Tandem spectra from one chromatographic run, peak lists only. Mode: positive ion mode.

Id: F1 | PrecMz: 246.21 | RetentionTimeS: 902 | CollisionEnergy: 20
88.08 = 28.9
246.21 = 100.0

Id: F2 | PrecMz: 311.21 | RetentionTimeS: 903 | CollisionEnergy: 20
311.21 = 100.0

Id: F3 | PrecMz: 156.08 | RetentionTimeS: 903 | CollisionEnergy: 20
82.06 = 8.5
83.06 = 22.3
93.05 = 11.8
98.98 = 13.3
110.08 = 100.0
156.08 = 11.7

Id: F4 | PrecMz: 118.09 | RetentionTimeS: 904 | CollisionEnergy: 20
118.09 = 100.0

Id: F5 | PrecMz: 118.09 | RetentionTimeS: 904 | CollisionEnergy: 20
118.09 = 100.0

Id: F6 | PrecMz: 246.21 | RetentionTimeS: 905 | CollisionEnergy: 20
70.07 = 28.4
88.08 = 32.5
246.21 = 100.0

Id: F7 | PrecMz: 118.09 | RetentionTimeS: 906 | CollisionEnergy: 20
118.09 = 100.0

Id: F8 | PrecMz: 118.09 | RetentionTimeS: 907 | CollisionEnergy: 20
118.09 = 100.0

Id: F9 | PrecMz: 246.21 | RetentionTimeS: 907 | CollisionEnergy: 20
246.21 = 100.0

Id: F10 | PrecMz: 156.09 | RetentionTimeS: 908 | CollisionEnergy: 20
82.06 = 9.9
83.06 = 26.5
93.05 = 19.4
95.06 = 8.9
98.98 = 10.2
110.08 = 100.0
156.08 = 10.0

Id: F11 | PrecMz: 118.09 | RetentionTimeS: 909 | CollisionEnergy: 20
118.09 = 100.0

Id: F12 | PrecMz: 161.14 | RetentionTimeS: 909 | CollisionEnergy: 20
84.09 = 100.0

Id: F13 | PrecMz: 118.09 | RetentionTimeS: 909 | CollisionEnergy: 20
118.09 = 100.0

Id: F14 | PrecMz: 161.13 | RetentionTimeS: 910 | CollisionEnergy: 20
84.08 = 100.0

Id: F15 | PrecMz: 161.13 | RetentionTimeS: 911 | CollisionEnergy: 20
84.08 = 100.0

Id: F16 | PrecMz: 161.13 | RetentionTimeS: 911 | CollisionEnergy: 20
84.08 = 100.0

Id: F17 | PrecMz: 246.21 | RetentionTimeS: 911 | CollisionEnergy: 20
228.20 = 23.4
246.21 = 100.0

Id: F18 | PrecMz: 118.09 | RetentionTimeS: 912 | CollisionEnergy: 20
118.09 = 100.0

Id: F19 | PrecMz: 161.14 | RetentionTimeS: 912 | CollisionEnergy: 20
84.08 = 100.0
130.09 = 23.3

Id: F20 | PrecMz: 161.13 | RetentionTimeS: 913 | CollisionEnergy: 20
84.08 = 100.0
130.09 = 29.8

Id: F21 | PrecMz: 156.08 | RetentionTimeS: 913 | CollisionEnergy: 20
83.06 = 22.8
93.05 = 17.3
98.98 = 9.5
110.08 = 100.0
156.08 = 10.2

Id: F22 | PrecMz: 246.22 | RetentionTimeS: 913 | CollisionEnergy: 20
88.08 = 28.5
246.21 = 100.0

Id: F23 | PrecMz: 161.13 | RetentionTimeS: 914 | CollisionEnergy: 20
84.08 = 100.0
130.09 = 31.4

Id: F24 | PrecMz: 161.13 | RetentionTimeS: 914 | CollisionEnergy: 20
84.08 = 100.0
130.09 = 27.7

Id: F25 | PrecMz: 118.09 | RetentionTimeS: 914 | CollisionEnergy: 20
118.09 = 100.0

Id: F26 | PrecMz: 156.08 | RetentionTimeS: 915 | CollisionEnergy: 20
82.06 = 13.3
83.06 = 23.2
93.05 = 18.3
95.06 = 11.4
98.98 = 12.9
110.08 = 100.0

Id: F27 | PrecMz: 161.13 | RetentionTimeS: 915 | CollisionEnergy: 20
84.08 = 100.0
130.09 = 30.7
161.13 = 13.9

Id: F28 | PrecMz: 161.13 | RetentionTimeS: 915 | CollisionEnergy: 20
84.08 = 100.0
130.09 = 20.5

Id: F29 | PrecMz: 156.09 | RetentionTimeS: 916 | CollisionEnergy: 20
83.06 = 13.8
93.05 = 12.5
110.08 = 100.0
156.08 = 11.5

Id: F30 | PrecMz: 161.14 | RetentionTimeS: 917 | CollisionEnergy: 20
84.08 = 100.0
98.10 = 12.8
130.09 = 26.0

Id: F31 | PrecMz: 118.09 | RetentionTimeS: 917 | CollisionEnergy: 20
118.09 = 100.0

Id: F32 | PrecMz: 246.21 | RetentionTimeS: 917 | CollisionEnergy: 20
88.08 = 29.9
246.21 = 100.0

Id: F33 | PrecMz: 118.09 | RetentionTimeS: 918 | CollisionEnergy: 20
118.09 = 100.0

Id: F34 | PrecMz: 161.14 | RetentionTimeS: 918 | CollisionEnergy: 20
84.08 = 100.0
98.10 = 10.3
130.09 = 16.6
161.13 = 8.9

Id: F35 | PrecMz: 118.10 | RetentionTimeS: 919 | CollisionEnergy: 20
118.09 = 100.0

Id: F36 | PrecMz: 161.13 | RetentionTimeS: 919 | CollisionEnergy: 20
84.08 = 100.0
98.10 = 8.5
130.09 = 29.2
161.13 = 11.6

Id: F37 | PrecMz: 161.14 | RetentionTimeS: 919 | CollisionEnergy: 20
84.08 = 100.0
85.09 = 9.8
98.10 = 8.7
130.09 = 17.6

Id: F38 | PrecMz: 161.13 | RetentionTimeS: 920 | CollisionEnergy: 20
84.08 = 100.0
98.10 = 18.0
130.09 = 25.6
161.13 = 10.3

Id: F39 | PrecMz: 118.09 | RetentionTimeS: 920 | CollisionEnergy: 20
118.09 = 100.0

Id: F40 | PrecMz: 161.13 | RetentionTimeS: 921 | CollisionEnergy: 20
84.08 = 100.0
85.09 = 8.5
130.09 = 24.2

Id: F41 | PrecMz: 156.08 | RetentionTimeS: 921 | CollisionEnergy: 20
82.06 = 10.5
83.06 = 21.7
93.05 = 12.0
98.98 = 11.4
110.08 = 100.0
156.08 = 13.9

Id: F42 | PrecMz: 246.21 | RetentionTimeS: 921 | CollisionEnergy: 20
88.08 = 25.0
246.21 = 100.0

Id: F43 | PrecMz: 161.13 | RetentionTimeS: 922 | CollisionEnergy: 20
84.08 = 100.0
85.09 = 8.3
98.10 = 8.0
130.09 = 23.1

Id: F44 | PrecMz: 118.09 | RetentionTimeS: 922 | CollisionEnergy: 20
118.09 = 100.0

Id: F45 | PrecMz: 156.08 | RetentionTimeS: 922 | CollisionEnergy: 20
83.06 = 18.0
93.05 = 14.0
98.98 = 15.1
110.08 = 100.0

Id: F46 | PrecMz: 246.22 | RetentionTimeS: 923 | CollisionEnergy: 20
88.08 = 23.6
246.21 = 100.0

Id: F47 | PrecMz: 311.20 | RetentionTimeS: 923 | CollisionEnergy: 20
311.21 = 100.0

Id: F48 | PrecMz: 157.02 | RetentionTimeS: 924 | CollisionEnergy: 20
83.06 = 18.0
98.98 = 14.1
110.08 = 100.0

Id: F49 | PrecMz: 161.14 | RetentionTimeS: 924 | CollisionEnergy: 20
84.08 = 100.0
130.09 = 27.5

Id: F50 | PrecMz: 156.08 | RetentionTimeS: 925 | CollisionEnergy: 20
82.06 = 9.9
83.06 = 18.6
95.07 = 11.8
98.98 = 19.3
110.08 = 100.0

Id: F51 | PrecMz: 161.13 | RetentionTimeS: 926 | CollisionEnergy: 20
84.08 = 100.0
98.10 = 12.1
130.09 = 32.5

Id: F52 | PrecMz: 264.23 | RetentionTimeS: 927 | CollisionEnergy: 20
246.21 = 100.0

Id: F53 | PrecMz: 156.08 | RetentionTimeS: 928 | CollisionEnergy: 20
83.06 = 23.8
93.05 = 14.3
98.98 = 12.7
110.08 = 100.0
156.08 = 13.5

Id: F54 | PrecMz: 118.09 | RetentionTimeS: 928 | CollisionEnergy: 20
118.09 = 100.0

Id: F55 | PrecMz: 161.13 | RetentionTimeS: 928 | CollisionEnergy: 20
84.08 = 100.0
130.09 = 32.2

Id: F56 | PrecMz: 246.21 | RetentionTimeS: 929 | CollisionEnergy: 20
246.21 = 100.0

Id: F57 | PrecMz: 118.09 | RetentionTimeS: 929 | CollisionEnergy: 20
118.09 = 100.0

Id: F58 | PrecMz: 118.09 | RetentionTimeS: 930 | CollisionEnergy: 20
118.09 = 100.0

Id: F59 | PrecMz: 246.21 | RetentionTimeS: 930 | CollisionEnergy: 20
88.08 = 27.5
228.20 = 22.5
246.21 = 100.0

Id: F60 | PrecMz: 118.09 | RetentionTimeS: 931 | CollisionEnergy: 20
118.09 = 100.0

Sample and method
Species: Homo sapiens
Instrument: Bruker Impact II QqTOF
Preparation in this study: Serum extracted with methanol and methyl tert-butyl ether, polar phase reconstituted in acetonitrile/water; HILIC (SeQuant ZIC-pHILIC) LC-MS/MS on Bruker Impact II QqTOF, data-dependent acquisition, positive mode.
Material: serum
Method: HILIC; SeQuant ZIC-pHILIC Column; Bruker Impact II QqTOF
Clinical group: compensated NAFLD-related cirrhosis
Run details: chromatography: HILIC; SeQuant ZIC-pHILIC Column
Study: Cirrhosis-related metabolomics study
Repository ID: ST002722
